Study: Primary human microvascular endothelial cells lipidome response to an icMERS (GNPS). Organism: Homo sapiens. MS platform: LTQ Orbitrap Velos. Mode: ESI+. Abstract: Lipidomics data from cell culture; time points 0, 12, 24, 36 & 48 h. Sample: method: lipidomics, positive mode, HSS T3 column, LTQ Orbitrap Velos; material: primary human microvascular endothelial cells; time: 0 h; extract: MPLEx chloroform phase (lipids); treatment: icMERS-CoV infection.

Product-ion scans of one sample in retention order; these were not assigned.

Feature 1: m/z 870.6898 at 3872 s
strong (>30%): 184.0693
medium (5-30%): 685.6656 790.4186 794.6659 807.5131 852.9017
weak (<5%): 309.3768 606.4360 812.7412 851.9621

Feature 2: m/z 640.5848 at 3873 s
strong (>30%): 622.7168
medium (5-30%): 296.3138 299.3118 339.2470 341.3188 352.4053 355.4392 412.4350 468.5258 482.5175 496.5316 566.6848 580.7010 594.6679 604.6483 605.6683 623.6069
weak (<5%): 606.7041

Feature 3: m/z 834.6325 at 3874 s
strong (>30%): 474.3842
medium (5-30%): 361.2733 448.3593 816.6957
weak (<5%): 475.1519 693.6039

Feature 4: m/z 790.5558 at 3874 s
strong (>30%): 184.0729
medium (5-30%): 185.0764 283.2625 605.5490
weak (<5%): 124.9993 186.0775

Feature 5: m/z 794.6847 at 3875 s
strong (>30%): 264.2678
medium (5-30%): 252.2682 265.2712 282.2785
weak (<5%): 184.0730 368.3879 616.6382

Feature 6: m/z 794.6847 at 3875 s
strong (>30%): 264.3224 614.7240
medium (5-30%): 616.6845 632.7059
weak (<5%): 602.7017

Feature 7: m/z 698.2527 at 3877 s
strong (>30%): 149.0445 221.0839 225.0425 239.0944 281.0505 295.1023
medium (5-30%): 147.0653 167.0550 207.0320 299.0611 355.0692 369.1210
weak (<5%): 209.0111 313.1128 341.0166

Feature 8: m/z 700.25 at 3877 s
strong (>30%): 149.0444 221.0837 223.0803 225.0424 239.0942 281.0503
medium (5-30%): 147.0652 207.0317 222.0842 226.0424 227.0386 282.0513 283.0478 295.1023 297.0998 299.0611 301.0579 371.1189

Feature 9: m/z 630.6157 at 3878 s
strong (>30%): 264.3123 612.6320
medium (5-30%): 282.3349 600.6584
weak (<5%): 366.4111 408.4466 613.4397

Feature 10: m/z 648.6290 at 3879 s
strong (>30%): 630.6559
medium (5-30%): 612.6970 631.6301
weak (<5%): 193.2395 592.5289 602.7312

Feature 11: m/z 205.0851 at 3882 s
strong (>30%): 90.0941 127.1461 135.0801 135.1170 149.1315 183.0945 198.0746 205.0872

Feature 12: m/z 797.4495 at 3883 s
strong (>30%): 184.0730 264.2679
medium (5-30%): 265.2712 266.2744
weak (<5%): 124.9993 185.0765 252.2686 253.2713 282.2785 283.2825

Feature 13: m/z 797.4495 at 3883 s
strong (>30%): 423.4985 780.3889
medium (5-30%): 184.0914 615.7401 616.7086 779.0250
weak (<5%): 264.3211 265.2974 614.7485 617.7134 634.7405 656.6984 738.7135

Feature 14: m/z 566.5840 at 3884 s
strong (>30%): 267.2592
medium (5-30%): 300.3145 548.6213 549.5425
weak (<5%): 239.2562 295.3038 531.6431 547.5981

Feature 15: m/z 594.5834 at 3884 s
strong (>30%): 310.3099
medium (5-30%): 239.2366 267.2678 295.2992 311.3152 323.3304 328.3205
weak (<5%): 576.6068

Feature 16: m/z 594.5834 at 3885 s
strong (>30%): 310.3770 328.3442
weak (<5%): 323.3985 576.6711

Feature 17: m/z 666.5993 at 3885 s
strong (>30%): 311.3668 339.2906 367.3535 631.7021 648.6786 649.6295
medium (5-30%): 341.3483 354.4044 365.2944 610.5035
weak (<5%): 313.3218 353.3634 393.3989 603.5381 608.6402 609.6254 611.5845 630.7477

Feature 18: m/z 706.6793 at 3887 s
strong (>30%): 184.0562 580.4002 630.7617 648.6459 688.7569 689.7619
medium (5-30%): 407.4498 409.3436 565.5475 579.3531 601.6152 618.7103 643.7548 646.5024 661.7889 670.8938 671.6386 687.9018

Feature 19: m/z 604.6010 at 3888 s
strong (>30%): 264.3315 586.6746
medium (5-30%): 282.3356 574.6821
weak (<5%): 252.2948 340.4192

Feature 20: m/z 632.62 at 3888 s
strong (>30%): 264.2680 265.2712
medium (5-30%): 252.2683 253.2717 266.2746 282.2786 283.2819 284.2848 613.6088 614.6145
weak (<5%): 95.0850 97.1007 109.1008 121.1007 123.1167 135.1167 254.2748

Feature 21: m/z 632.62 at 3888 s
strong (>30%): 265.3181 613.6719 614.6201
medium (5-30%): 266.3013 282.2987 283.2903 601.6845 602.6814
weak (<5%): 367.4143 409.4382

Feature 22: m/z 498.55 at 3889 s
strong (>30%): 269.3029 498.5504
medium (5-30%): 240.2682 241.2716 268.2995 270.3064 296.3307 297.3340 479.5370 480.5404
weak (<5%): 242.2751 245.2667 272.2943 273.2976 298.3374 301.3288 325.3651 353.3968

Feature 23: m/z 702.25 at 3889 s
strong (>30%): 297.0902 371.1368 685.0831
medium (5-30%): 221.1186 222.1136 223.0660 225.0924 295.0722 296.1684 298.1853 299.1259 369.1895 370.2131 372.1600 373.1590 445.2274 447.1169 683.7096

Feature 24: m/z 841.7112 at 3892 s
strong (>30%): 184.0486
medium (5-30%): 656.6531 823.8468
weak (<5%): 700.8627 717.6771 782.6638

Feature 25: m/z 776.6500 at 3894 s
strong (>30%): 184.0813
medium (5-30%): 591.5768 635.6854 758.8220
weak (<5%): 392.2933 757.8193 759.8595

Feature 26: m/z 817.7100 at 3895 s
strong (>30%): 184.0057
medium (5-30%): 185.0177 309.2655 632.6100 799.7606
weak (<5%): 186.0618 310.2617

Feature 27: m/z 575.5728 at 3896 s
strong (>30%): 95.0850 97.1006 109.1007 111.1164 113.0592 123.1165 127.0750 137.0958 137.1321 151.1476 155.1063 165.1632 575.5754
medium (5-30%): 121.1008 123.0801 135.1164 179.1427 252.2675

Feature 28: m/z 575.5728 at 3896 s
strong (>30%): 557.5777
medium (5-30%): 239.2382 253.2688 267.2636 281.2296 295.2763 309.3114 323.3484 337.3432 351.3752 365.3598 379.3655 393.3739 407.3971 435.4425 449.4401 491.4977 519.5875

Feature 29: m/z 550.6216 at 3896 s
strong (>30%): 300.3248 495.2643 532.5427

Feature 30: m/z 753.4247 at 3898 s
strong (>30%): 361.3896 379.3581
medium (5-30%): 340.0046 362.3440 380.3111 697.5594 735.7478 736.4394
weak (<5%): 698.5706 737.4036

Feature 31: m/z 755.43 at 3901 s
strong (>30%): 379.4227 380.4597 738.4677
medium (5-30%): 339.9875 341.0829 341.9907 361.4180 363.4316 736.6200 737.6418
weak (<5%): 266.2887 482.0710

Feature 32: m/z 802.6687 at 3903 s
strong (>30%): 184.0118 662.6774
medium (5-30%): 184.9969
weak (<5%): 661.6961 785.7885

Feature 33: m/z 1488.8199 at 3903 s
strong (>30%): 483.2626 531.4623 637.6092 770.8370 837.7891 859.9386 874.6143 941.6805 1083.3345 1135.3638 1206.4738 1212.3815 1348.2842 1414.0542 1419.0634 1453.1998 1459.3730 1470.9764

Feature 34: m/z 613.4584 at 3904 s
strong (>30%): 264.2677 445.2722 501.3352 557.3981
medium (5-30%): 265.2710 389.2100 496.5440 500.3272 539.3861 613.4613
weak (<5%): 262.2525 333.1479 356.3509 384.3827 412.4131 483.3244 550.5884

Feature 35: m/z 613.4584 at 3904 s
strong (>30%): 557.4251
medium (5-30%): 264.3041 501.3983
weak (<5%): 265.3068 445.2790 539.4280 550.6484 558.1656 594.6707 595.6175

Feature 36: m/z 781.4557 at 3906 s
strong (>30%): 639.7074 640.6796
medium (5-30%): 390.3467 392.3288 763.8134
weak (<5%): 389.4180 391.4326 393.3681 420.4014 641.3107 723.8304 762.8728 764.6786

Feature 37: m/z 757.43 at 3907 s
strong (>30%): 379.4135 380.3950 381.3986 739.8027 740.4365
medium (5-30%): 341.3091 342.0549 343.0742 361.4165 362.4446 364.4413 382.4153 383.3696 616.7361 697.6376 738.9218
weak (<5%): 365.4083 699.8384

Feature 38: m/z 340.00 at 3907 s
strong (>30%): 130.9911 276.0420 340.0039
medium (5-30%): 196.9826 218.9846
weak (<5%): 91.0080 104.0160 105.0237 107.0533 118.9910 121.0188 124.0224 168.9877 216.9891 230.0204 248.0108 263.0109 309.9930

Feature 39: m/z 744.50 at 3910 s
strong (>30%): 184.0729 603.5322
medium (5-30%): 726.7280
weak (<5%): 95.0844 123.1163 139.0042 351.4282

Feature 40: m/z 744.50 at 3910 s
strong (>30%): 603.5412 726.7567
medium (5-30%): 184.1172 684.8282 686.6948 708.7158 725.7756
weak (<5%): 364.2672 378.3459 392.3237 474.4611 476.1394 516.5885 517.5718 707.9672 714.7444 727.7285

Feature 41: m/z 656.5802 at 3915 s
strong (>30%): 439.4280
medium (5-30%): 262.3227 411.4105 467.4729 638.7304
weak (<5%): 440.0964 626.7134

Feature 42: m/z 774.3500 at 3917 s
strong (>30%): 184.0434 633.7009
medium (5-30%): 632.8737 755.7713 756.8514
weak (<5%): 378.2999 379.3579 390.3772 392.3454 393.3480 460.4541 461.4987 619.6636 713.8451 737.7661

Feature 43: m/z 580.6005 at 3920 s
strong (>30%): 545.5408 563.5756
medium (5-30%): 167.0977 527.5744 562.6620
weak (<5%): 123.0868 313.3009 423.2987 506.5659 534.6505 561.7482

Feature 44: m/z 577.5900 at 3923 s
strong (>30%): 95.0850 97.1006 109.1008 111.1164 121.1007 123.1164 135.1165 137.1322 149.1322 151.1477
medium (5-30%): 107.0852 125.0955 125.1323 129.0903 139.1112 163.1476 521.4481 559.5833

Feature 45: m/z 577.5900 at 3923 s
strong (>30%): 559.6323
medium (5-30%): 521.5020 541.6493 558.7135 560.5740
weak (<5%): 123.1436 137.1020 151.1330 153.1151 181.1627 191.1895 367.3584 395.4499 437.4452 501.6128 519.5990 520.5857 535.6161

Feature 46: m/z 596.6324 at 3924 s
strong (>30%): 578.6764 579.7596
medium (5-30%): 577.7194

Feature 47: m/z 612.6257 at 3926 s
strong (>30%): 262.2330
medium (5-30%): 264.2561 357.2047 368.4066 547.5704 594.6675 595.5460
weak (<5%): 151.1472 191.1902 262.9590 355.0155 356.2660 505.6809 524.5801 529.5778 559.6656 577.6954 593.8265

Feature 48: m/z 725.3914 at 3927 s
strong (>30%): 351.3404 669.5242 707.6875 708.5378
medium (5-30%): 333.3212 339.9589 364.2705 365.2922 457.2369 459.2322 513.3066 515.4674 539.3889 613.6292 651.6031 697.6872 706.6546
weak (<5%): 361.2610

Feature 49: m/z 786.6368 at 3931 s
strong (>30%): 184.0730 313.2731 395.3509
medium (5-30%): 95.0850 294.3147 376.3929 392.2916 423.3821 474.3696
weak (<5%): 97.1006 109.1008 123.1164 124.9994 239.2363 257.2469 321.3143 364.2599

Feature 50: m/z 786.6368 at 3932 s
strong (>30%): 392.2879 474.3738
medium (5-30%): 184.0898 313.2861 364.2644 395.3587 645.6196 768.7057
weak (<5%): 392.9535 423.3837 475.0062

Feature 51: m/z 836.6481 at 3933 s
strong (>30%): 474.3845
medium (5-30%): 363.2990 448.3499 651.6048 695.6691 818.7021
weak (<5%): 389.3096 420.4199 446.3749 475.2083

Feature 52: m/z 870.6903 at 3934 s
strong (>30%): 184.1013 685.6970
medium (5-30%): 811.7328 812.7925 814.8124 852.9460
weak (<5%): 606.6183 807.5869 810.7122 852.0007

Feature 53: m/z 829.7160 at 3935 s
strong (>30%): 184.0413 812.7786
medium (5-30%): 185.0242 645.6061 689.6730

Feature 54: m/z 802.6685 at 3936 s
strong (>30%): 184.0704 661.6523
medium (5-30%): 617.6071 783.8613 784.8177

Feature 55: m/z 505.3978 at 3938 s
strong (>30%): 487.5503
medium (5-30%): 111.1121 123.0786 137.1833 151.1747 179.2310 295.3650 306.3362 307.3398 421.4729 486.6944 488.4383
weak (<5%): 221.1784 236.2501 281.3283 429.4153 469.5684 477.5388

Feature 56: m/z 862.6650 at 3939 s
strong (>30%): 389.3042
medium (5-30%): 95.0850 121.1008 184.0730 311.2936 376.3929 474.3695
weak (<5%): 91.0537 93.0694 105.0694 107.0851 109.1008 119.0852 131.0850 133.1009 135.1165 391.3192

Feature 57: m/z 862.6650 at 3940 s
strong (>30%): 474.3881
medium (5-30%): 389.3227 844.7939
weak (<5%): 311.3241 472.4008 475.0763 500.4287 721.7451

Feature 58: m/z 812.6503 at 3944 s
strong (>30%): 474.3482
medium (5-30%): 339.2922 390.2791 392.2630 418.3159 446.3237 671.6577 794.7165
weak (<5%): 421.3732 423.3810 475.0339 500.3995

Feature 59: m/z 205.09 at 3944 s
strong (>30%): 98.9771 149.1320 191.1423 205.0862

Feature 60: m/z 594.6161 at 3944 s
strong (>30%): 576.6056 594.6138
medium (5-30%): 267.2674 284.2939 298.3094 312.3250 326.3411 340.3564
weak (<5%): 112.1117 239.2364 252.2682 270.2783 280.2987 294.3148 295.2990 308.3309 310.3094 323.3287
